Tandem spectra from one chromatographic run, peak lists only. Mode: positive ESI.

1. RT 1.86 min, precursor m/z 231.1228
mz Intensity
83.086 100.0
111.081 36.6
157.086 18.1
175.096 17.8
55.055 16.7
69.070 15.4
57.034 13.5
139.075 5.4
226.955 5.0
95.086 4.9
231.123 4.6
69.034 4.2
129.091 3.8
93.070 3.4
84.090 3.0
121.065 2.8
61.011 2.4
170.956 2.2
67.055 2.1
79.055 2.1

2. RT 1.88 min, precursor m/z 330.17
mz Intensity
107.049 100.0
151.075 87.5
283.133 66.8
189.091 35.2
206.117 25.8
270.125 17.3
145.065 16.5
252.114 13.6
85.029 12.4
258.125 12.3
330.170 11.5
71.050 9.9
269.117 8.8
268.109 8.7
72.045 8.2
177.091 7.6
271.132 7.4
238.098 7.2
313.166 6.1
284.136 6.0
121.065 5.9
312.159 5.6

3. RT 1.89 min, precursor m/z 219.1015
mz Intensity
189.091 100.0
174.067 50.0
201.091 43.8
219.102 40.7
159.080 30.6
131.086 29.2
157.065 21.3
141.070 17.1
129.070 14.1
169.064 13.8
186.067 13.0
175.075 10.0
192.962 9.9
158.073 8.6
191.106 8.2
190.094 7.1
134.956 6.8
170.073 6.7
202.094 4.7
150.951 4.6
159.007 4.6
163.075 3.6

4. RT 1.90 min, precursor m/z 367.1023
mz Intensity
217.049 100.0
247.060 39.4
283.060 25.4
271.059 23.3
257.081 15.7
243.065 15.7
313.070 10.8
218.054 8.2
229.048 5.3
205.049 2.7
285.077 2.4

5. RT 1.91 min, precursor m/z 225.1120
mz Intensity
151.075 100.0
165.091 52.7
167.070 45.7
193.086 34.0
168.078 26.4
162.067 23.6
165.007 18.3
95.050 17.6
225.112 16.1
181.086 15.1
210.088 13.5
192.078 10.3
85.029 9.7
123.117 8.9
150.067 7.9
176.083 7.2
194.092 6.4
183.101 5.8
83.049 5.7
182.092 5.5
153.054 5.2
137.012 4.9

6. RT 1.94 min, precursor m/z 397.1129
mz Intensity
235.060 100.0
205.049 52.7
217.049 45.7
259.060 28.1
301.070 18.5
319.081 9.3
245.080 8.6
283.060 8.4
361.091 7.7
273.075 7.4
233.044 7.3
236.063 6.6
265.070 5.8
85.029 5.6
247.060 5.1
231.065 4.3
193.050 4.3
219.064 4.1
255.065 4.1
206.054 3.9
103.039 3.7
289.070 3.1

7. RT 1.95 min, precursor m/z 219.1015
mz Intensity
189.091 100.0
174.067 45.6
219.101 41.4
201.091 40.9
159.080 27.2
131.085 26.7
157.065 18.4
141.070 17.2
129.070 14.4
186.067 13.5
169.064 12.0
175.075 11.1
158.072 8.5
190.094 7.4
170.072 6.5
191.106 6.2
192.962 5.5
150.951 3.7
134.956 3.3
160.052 3.1
161.096 3.0
202.094 2.7

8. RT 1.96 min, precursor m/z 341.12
mz Intensity
325.094 100.0
326.097 36.8
341.121 31.2
308.092 8.3
309.097 4.5
296.066 4.5
310.070 3.5
327.100 2.6

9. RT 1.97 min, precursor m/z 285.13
mz Intensity
107.049 100.0
269.116 50.7
285.131 25.0
143.049 21.4
137.060 16.8
175.074 16.3
237.090 15.6
65.007 10.4
145.065 8.7
178.086 4.8
209.096 4.3
65.011 3.9
69.070 3.7
218.140 3.6
114.091 3.4
121.065 2.6
200.129 2.5
84.081 2.3
107.085 2.2
72.894 2.1
55.978 2.1

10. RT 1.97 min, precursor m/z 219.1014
mz Intensity
189.091 100.0
174.067 52.0
201.091 40.1
219.101 37.3
131.085 31.4
159.080 29.3
190.094 29.3
141.070 19.6
157.065 18.6
175.073 18.0
129.070 17.8
169.064 15.4
186.067 13.8
202.094 10.9
158.072 7.9
170.072 7.6
160.084 6.7
121.065 6.1
132.089 5.7
191.108 5.4
187.072 4.1
142.073 3.9

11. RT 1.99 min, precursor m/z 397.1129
mz Intensity
235.060 100.0
205.049 55.3
217.049 35.7
259.060 28.4
301.070 23.3
319.081 9.9
245.081 9.2
361.093 8.5
233.044 7.8
283.060 7.5
63.981 7.0
273.075 6.7
236.063 6.4
231.065 5.7
247.060 5.6
85.029 5.1
219.065 5.0
193.050 5.0
265.070 4.8
206.055 4.4
255.064 4.0
103.039 4.0

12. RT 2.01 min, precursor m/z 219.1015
mz Intensity
189.091 100.0
174.067 48.2
201.091 41.8
219.101 40.1
159.080 29.0
131.085 25.8
157.065 18.4
141.070 15.7
129.070 14.8
169.064 14.1
186.067 13.4
175.075 13.4
170.072 7.2
190.094 7.1
158.072 7.0
191.106 6.5
192.962 4.7
150.951 4.6
161.096 4.4
134.956 4.2
188.083 4.0
202.094 3.7

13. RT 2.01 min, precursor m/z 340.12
mz Intensity
325.094 100.0
340.118 91.4
114.091 19.8
308.092 10.5
324.084 9.5
326.098 7.5
296.068 4.9
209.164 4.1
310.070 3.6
69.070 3.1
307.084 3.1
228.159 2.9

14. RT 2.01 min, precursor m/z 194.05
mz Intensity
194.053 100.0
133.028 99.0
178.026 41.4
165.055 20.9
137.060 18.7
134.032 14.8
149.060 12.9
179.029 6.1
177.055 5.2
145.028 5.0
166.058 4.3
138.063 2.5
161.023 2.2

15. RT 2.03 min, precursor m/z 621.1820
mz Intensity
85.029 100.0
171.065 42.8
83.050 38.1
283.060 34.2
111.044 23.0
129.055 20.5
349.071 20.4
313.071 6.3
71.050 5.6
379.080 5.6
65.897 5.2
361.069 3.9
127.039 3.1
397.093 3.0
367.082 2.7
337.073 2.5
284.063 2.0

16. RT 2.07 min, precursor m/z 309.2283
mz Intensity
155.118 100.0
114.091 96.8
249.196 56.8
86.097 11.1
210.123 8.3
69.070 7.5
96.081 7.4
115.095 7.3
209.165 7.2
113.108 3.1
250.199 3.0
292.199 2.6
227.176 2.4
98.096 2.1
95.086 2.0
136.974 2.0

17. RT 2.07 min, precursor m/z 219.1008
mz Intensity
189.091 100.0
219.101 53.2
174.067 49.4
201.091 38.4
159.081 34.1
131.086 29.9
192.962 19.1
134.956 17.1
141.070 15.0
129.070 14.7
169.065 14.2
157.065 13.9
175.074 13.1
186.068 12.1
158.072 10.8
150.951 8.4
152.967 8.0
157.011 4.5
191.106 4.3
159.007 4.1
170.072 4.0
190.094 4.0

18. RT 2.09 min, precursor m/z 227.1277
mz Intensity
181.086 100.0
178.099 39.6
194.093 21.6
209.117 18.0
166.062 12.2
168.078 8.1
182.089 7.0
179.105 4.7
177.091 4.5
151.075 4.5
179.070 3.8
163.075 3.4
165.054 3.1
162.067 3.0
121.065 2.2
147.080 2.1

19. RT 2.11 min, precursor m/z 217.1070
mz Intensity
155.070 100.0
111.044 65.0
173.081 39.0
217.107 21.4
83.050 19.3
101.060 15.2
55.055 10.9
89.060 8.4
129.055 8.4
127.075 7.9
157.011 5.3
87.044 5.2
156.073 4.9
89.024 4.5
85.065 4.0
199.096 3.2
113.060 3.0
83.086 2.8
174.084 2.4
112.048 2.2

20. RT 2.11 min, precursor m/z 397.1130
mz Intensity
235.060 100.0
301.070 56.7
205.049 50.6
259.060 33.4
245.081 31.7
283.060 30.6
231.065 24.9
217.049 18.1
255.065 15.1
114.092 8.4
273.076 6.6
236.063 6.4
103.039 6.3
85.029 4.6
193.049 4.3
302.074 3.9
227.070 3.5
229.049 2.8
233.044 2.8
206.054 2.8
189.055 2.6
228.159 2.6

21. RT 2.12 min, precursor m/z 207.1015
mz Intensity
176.083 100.0
207.101 26.0
161.059 10.3
177.088 9.8
192.078 8.7
175.075 6.2
151.075 4.7
147.080 3.9
177.055 3.7
133.065 3.2
163.075 2.4
184.969 2.4

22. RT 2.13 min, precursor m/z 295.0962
mz Intensity
265.086 100.0
295.096 54.6
237.091 51.9
233.059 32.3
205.065 17.1
235.075 10.2
266.089 9.7
264.078 9.6
280.072 7.6
263.070 5.5
250.062 4.6
234.064 3.9
238.095 3.6
222.067 2.8
207.080 2.3

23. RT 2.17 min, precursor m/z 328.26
mz Intensity
114.092 100.0
297.103 15.4
227.175 12.6
267.092 12.3
131.118 9.2
244.202 5.8
296.102 4.7
63.886 4.2
265.086 3.6
266.089 3.5
280.110 3.0
228.159 2.9
197.165 2.5
115.095 2.2

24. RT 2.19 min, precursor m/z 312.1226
mz Intensity
190.086 100.0
265.086 91.6
312.123 88.0
280.109 62.1
295.096 52.4
296.104 37.4
281.080 33.5
281.112 25.6
218.081 25.4
121.028 22.3
266.090 15.8
297.108 14.8
64.050 14.6
237.090 14.0
114.091 13.8
282.085 10.9
233.059 7.8
279.102 6.3
64.054 4.9
163.074 3.5
175.062 3.4
264.079 2.6

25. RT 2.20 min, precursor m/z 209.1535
mz Intensity
165.127 100.0
151.111 32.6
121.101 23.7
209.153 19.5
203.938 18.7
107.086 18.2
149.132 14.4
109.065 13.2
95.086 13.0
149.096 12.7
191.143 10.4
69.034 10.4
81.034 9.8
95.049 8.9
123.081 8.6
121.065 8.4
166.131 8.4
185.928 8.0
123.117 7.7
173.133 7.4
83.049 7.2
133.101 7.1

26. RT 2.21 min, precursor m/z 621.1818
mz Intensity
313.070 100.0
283.060 98.8
69.034 56.5
337.070 49.7
129.055 28.4
379.081 22.6
349.070 18.6
361.071 17.7
323.091 16.7
83.050 15.6
111.044 13.8
397.091 13.3
85.029 11.1
71.050 9.2
351.086 9.1
367.080 7.8
314.073 7.4
309.074 7.3
284.062 7.1
295.060 4.9
271.060 4.7
338.074 2.6

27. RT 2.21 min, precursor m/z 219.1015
mz Intensity
189.091 100.0
174.067 52.6
201.091 48.2
219.101 38.2
131.086 33.5
159.080 23.2
157.065 21.1
141.070 16.9
192.962 15.2
175.075 14.1
186.068 14.1
129.070 13.1
134.956 12.1
169.064 11.3
191.106 9.9
150.951 7.9
190.095 7.5
158.072 6.6
152.967 6.0
170.072 3.7
196.956 3.3
159.007 2.9

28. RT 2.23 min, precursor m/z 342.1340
mz Intensity
295.096 100.0
265.086 96.0
282.088 67.4
280.109 39.1
296.103 31.8
281.081 23.4
311.127 17.1
237.091 10.8
114.091 10.5
266.089 8.6
283.092 6.7
63.912 6.4
233.060 6.2
263.070 5.2
235.075 3.9
281.112 3.6
228.158 3.4
264.078 3.4
297.109 2.8
280.075 2.6
267.065 2.6
279.100 2.4

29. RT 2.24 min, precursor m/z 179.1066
mz Intensity
179.106 100.0
133.101 58.9
107.086 33.5
161.096 27.1
109.101 16.0
93.070 13.9
123.117 12.0
95.086 11.5
134.956 8.7
105.070 8.4
81.070 7.8
121.065 5.8
150.951 5.5
119.086 4.3
91.055 3.5
151.112 3.4
135.117 3.3
137.060 3.0
174.985 2.9
95.049 2.9
67.055 2.8
122.105 2.6

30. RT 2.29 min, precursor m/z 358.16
mz Intensity
298.120 100.0
279.101 67.0
280.109 53.4
296.104 48.9
311.127 39.5
283.096 26.1
297.111 21.4
248.083 21.4
293.685 15.6
264.078 15.0
299.124 12.0
251.107 11.3
350.227 10.3
265.085 10.1
281.080 9.8
114.091 8.6
96.081 7.5
267.101 6.6
228.160 6.6
247.075 5.9
237.144 5.6
251.069 5.0

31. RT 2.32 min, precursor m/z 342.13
mz Intensity
295.096 100.0
265.086 95.8
282.088 62.5
114.091 32.2
281.080 16.7
296.101 13.1
237.091 11.3
280.109 10.3
266.089 7.7
115.095 7.3
233.059 7.1
283.092 6.5
228.159 5.8
311.128 4.2
263.070 3.4
96.081 3.3
235.076 3.3
280.073 2.9
69.070 2.2

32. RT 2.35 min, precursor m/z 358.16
mz Intensity
280.109 100.0
296.104 69.6
298.119 52.3
311.127 44.8
283.096 25.1
297.110 22.4
281.080 11.7
265.085 9.0
281.113 8.0
279.101 5.5
282.087 5.3
299.124 4.8
267.101 4.5
284.102 3.4
312.131 3.2
65.076 3.1
114.091 2.9
309.135 2.2
255.101 2.2
251.107 2.2

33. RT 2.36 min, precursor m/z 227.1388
mz Intensity
171.076 100.0
227.139 18.8
153.066 18.2
113.035 11.2
169.097 8.3
141.066 8.1
128.070 6.8
99.044 5.5
172.080 4.9
110.060 4.9
159.076 3.9
98.060 3.5
69.070 3.5
114.091 2.2
158.129 2.1

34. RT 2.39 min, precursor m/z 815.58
mz Intensity
815.581 100.0
790.890 0.7
447.334 0.7
555.757 0.7

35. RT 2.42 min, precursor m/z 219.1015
mz Intensity
189.091 100.0
174.067 46.9
219.101 39.8
201.091 38.8
159.080 31.4
131.085 24.9
157.065 17.2
141.070 15.4
175.075 14.1
129.070 14.1
169.065 12.8
186.067 12.3
158.072 8.2
190.094 6.4
192.962 5.5
170.072 5.4
134.956 5.3
191.107 5.2
161.096 4.7
150.951 4.7
202.094 2.1

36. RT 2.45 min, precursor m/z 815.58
mz Intensity
815.580 100.0
64.008 6.7
64.011 2.5
64.003 0.9
554.770 0.6
236.762 0.6
495.448 0.6
592.427 0.5

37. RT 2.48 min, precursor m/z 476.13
mz Intensity
313.070 100.0
283.060 61.9
314.073 38.0
295.060 30.2
284.064 24.3
337.070 23.1
379.081 21.5
114.091 18.4
323.090 14.0
380.084 12.7
296.063 12.2
63.932 10.8
397.091 9.5
338.074 9.5
351.086 8.3
439.102 7.5
343.081 7.5
361.069 7.0
324.094 6.9
309.075 6.9
297.076 6.2
311.055 5.8

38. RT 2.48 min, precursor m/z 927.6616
mz Intensity
927.661 100.0

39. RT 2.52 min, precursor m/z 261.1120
mz Intensity
201.091 100.0
219.101 59.4
189.091 44.0
186.067 15.1
159.080 10.4
169.064 10.3
141.070 9.8
261.110 9.6
174.067 8.0
131.085 6.8
202.095 6.4
170.072 5.4
220.105 5.3
157.064 5.0
175.075 3.9
191.107 3.8
187.075 3.4
158.072 3.2
190.094 3.2
213.090 2.4
217.086 2.2

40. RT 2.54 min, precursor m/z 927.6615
mz Intensity
927.661 100.0
65.820 1.1

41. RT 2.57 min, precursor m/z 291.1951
mz Intensity
291.195 100.0
135.080 92.5
81.070 76.8
119.085 70.6
107.086 59.3
147.080 57.6
145.101 55.7
273.185 52.6
117.070 52.6
79.055 52.5
109.065 52.1
131.085 50.3
93.070 49.9
67.055 46.8
149.095 46.6
161.096 46.1
55.055 43.7
105.070 42.2
121.065 41.1
97.101 39.8
95.086 38.6
133.101 38.1

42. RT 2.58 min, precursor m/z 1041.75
mz Intensity
1041.747 100.0
1040.745 90.1

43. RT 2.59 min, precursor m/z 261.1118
mz Intensity
201.091 100.0
219.101 62.6
189.091 46.4
186.067 14.6
159.080 10.6
141.070 10.3
169.065 9.5
261.111 7.6
174.067 7.4
202.094 6.7
170.072 5.9
157.065 5.6
63.939 5.4
220.105 5.2
175.075 4.7
131.086 4.5
191.106 4.5
158.072 3.4
187.075 3.1
190.094 3.0
217.085 2.3
213.091 2.2

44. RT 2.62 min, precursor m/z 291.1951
mz Intensity
81.070 100.0
291.194 81.1
135.080 76.3
119.085 68.5
145.101 65.3
131.085 62.0
107.086 60.3
147.080 53.2
273.185 50.5
93.070 47.7
55.055 42.7
149.096 42.6
97.101 41.4
117.070 39.5
105.070 39.2
91.054 38.0
109.065 37.1
95.086 37.0
121.065 34.9
133.101 34.7
79.055 34.5
121.101 31.3

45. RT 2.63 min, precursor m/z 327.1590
mz Intensity
137.059 100.0
163.075 63.3
133.064 40.9
63.930 27.1
131.049 25.7
114.091 15.0
151.075 14.5
63.926 12.1
145.064 5.9
135.080 5.4
69.070 5.3
138.062 4.8
265.085 4.2
121.065 4.1
89.060 4.1
105.070 3.2
295.096 3.0
107.049 2.9
235.112 2.8
109.065 2.8
103.054 2.7
123.907 2.2

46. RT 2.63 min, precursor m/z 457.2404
mz Intensity
397.219 100.0
398.222 14.0
457.240 14.0

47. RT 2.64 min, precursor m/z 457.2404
mz Intensity
397.219 100.0
398.222 39.2
457.240 11.9
114.091 4.8
399.226 3.9

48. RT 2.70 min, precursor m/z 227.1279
mz Intensity
181.086 100.0
178.099 39.0
194.094 24.5
63.938 17.0
209.117 14.4
166.062 9.9
168.078 9.2
113.976 8.8
81.034 8.6
96.057 8.2
55.935 8.0
182.089 7.3
151.075 4.9
179.105 4.7
69.070 4.3
97.065 4.2
131.987 4.1
204.008 4.1
161.961 4.0
90.948 3.9
114.092 3.8
179.070 3.8

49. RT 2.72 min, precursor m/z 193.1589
mz Intensity
107.086 100.0
105.070 40.0
133.101 26.0
193.159 24.9
135.117 23.2
175.148 21.5
71.050 19.3
119.086 18.1
137.096 11.2
95.086 10.2
109.101 10.0
79.055 8.3
81.070 7.6
147.117 7.5
133.065 7.2
91.055 6.7
93.070 6.2
175.111 4.2
83.050 3.5
135.044 3.4
99.081 3.1
161.060 3.0

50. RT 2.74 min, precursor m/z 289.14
mz Intensity
289.140 100.0
121.065 49.3
229.074 20.6
222.148 19.2
204.138 11.1
69.070 5.4
214.070 5.3
136.061 4.7
216.826 4.7
284.001 4.6
61.909 4.5
113.986 4.1

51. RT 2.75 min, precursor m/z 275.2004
mz Intensity
275.200 100.0
147.117 85.3
133.101 84.1
105.070 66.1
119.085 61.4
206.153 48.5
69.070 38.0
91.055 35.0
81.070 25.7
107.086 23.8
95.085 23.2
131.086 22.4
67.055 21.4
55.055 20.8
93.070 20.4
145.101 11.2
159.116 11.0
121.102 9.8
79.054 9.5
161.132 9.5
109.101 9.4
226.893 8.9

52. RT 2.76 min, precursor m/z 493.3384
mz Intensity
235.144 100.0
253.154 72.8
347.231 56.0
211.132 37.1
365.243 32.1
271.164 29.6
114.091 25.7
61.040 23.9
192.137 22.2
329.223 21.1
265.155 20.8
122.096 17.7
304.227 13.4
283.165 12.0
193.123 10.7
210.148 5.7
348.235 4.9
339.224 4.4
97.040 3.9
209.165 3.6
234.124 3.5
137.060 3.5

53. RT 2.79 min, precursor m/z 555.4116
mz Intensity
114.091 100.0
228.159 41.1
341.243 21.1
245.185 12.7
209.164 10.6
227.175 10.3
358.269 8.9
96.081 6.5
322.248 6.0
340.259 5.4
453.343 2.6
113.107 2.3
226.190 2.1
132.102 2.1
197.164 2.0

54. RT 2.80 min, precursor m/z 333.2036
mz Intensity
333.203 100.0
315.191 11.0
233.115 5.4
114.091 3.0
69.071 2.2
223.118 2.0

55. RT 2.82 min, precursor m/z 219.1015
mz Intensity
189.091 100.0
219.101 51.0
174.067 41.6
201.091 37.7
131.085 31.8
159.080 29.6
175.075 19.1
141.070 17.7
157.064 17.5
169.064 14.7
150.127 14.5
134.956 12.5
150.950 9.7
129.070 7.3
186.067 6.9
190.094 6.9
173.132 6.6
192.962 6.5
135.081 5.9
161.096 5.9
159.116 5.7
69.070 5.2

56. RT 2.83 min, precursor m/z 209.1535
mz Intensity
165.127 100.0
203.938 27.5
209.153 16.3
121.101 13.0
81.034 11.5
185.927 11.0
149.096 10.8
69.034 9.2
107.086 8.9
123.080 8.5
95.086 7.6
123.117 7.4
166.130 7.3
69.070 6.8
93.070 6.8
109.065 6.6
149.132 6.5
151.111 6.5
81.070 6.0
95.049 5.9
133.101 5.7
141.066 4.8

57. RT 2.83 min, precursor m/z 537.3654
mz Intensity
223.144 100.0
317.222 39.6
297.180 23.1
241.154 7.8
224.147 6.5
335.233 5.7
180.138 5.5
391.257 5.3
409.269 4.5
154.122 4.4
360.227 4.3
318.225 4.0
272.185 3.0
70.029 2.8

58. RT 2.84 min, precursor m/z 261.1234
mz Intensity
107.049 100.0
205.060 38.7
134.060 15.6
162.055 14.9
201.090 6.8
108.053 4.6
219.101 3.4
189.091 3.4
64.054 3.1
206.064 2.1

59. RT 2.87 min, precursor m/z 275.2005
mz Intensity
275.200 100.0
119.085 42.4
133.101 41.4
105.070 37.7
81.070 36.8
147.117 32.9
107.086 32.2
163.111 32.1
131.085 29.8
93.070 27.6
55.055 24.9
67.055 22.2
85.065 21.6
91.054 21.5
79.055 20.6
145.101 13.3
57.070 13.2
159.116 13.1
191.143 13.0
149.096 12.4
83.086 12.3
107.049 12.2

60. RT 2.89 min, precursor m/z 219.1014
mz Intensity
189.091 100.0
174.067 42.3
201.090 41.7
219.101 39.7
159.080 32.9
131.085 26.7
157.064 20.7
141.070 16.9
129.070 14.4
169.065 12.8
175.074 12.4
186.067 11.6
192.962 8.3
158.072 7.6
161.096 7.0
191.106 6.9
134.956 6.5
190.094 6.1
150.951 5.7
170.073 5.4
173.132 5.0
91.054 3.3

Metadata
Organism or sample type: Euphorbiaceae
Instrument: Q-Exactive Plus
Study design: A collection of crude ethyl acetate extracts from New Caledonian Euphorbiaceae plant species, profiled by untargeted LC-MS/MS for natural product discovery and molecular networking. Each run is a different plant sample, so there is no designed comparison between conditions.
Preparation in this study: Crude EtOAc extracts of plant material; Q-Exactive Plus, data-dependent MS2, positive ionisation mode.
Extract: ethyl acetate
Method: Q-Exactive Plus, ddMS2, positive mode
Material: plant crude extract
Setting: New Caledonia
Project: New Caledonian Euphorbiaceae part1
Tags: euphorbiaceae, new-caledonia
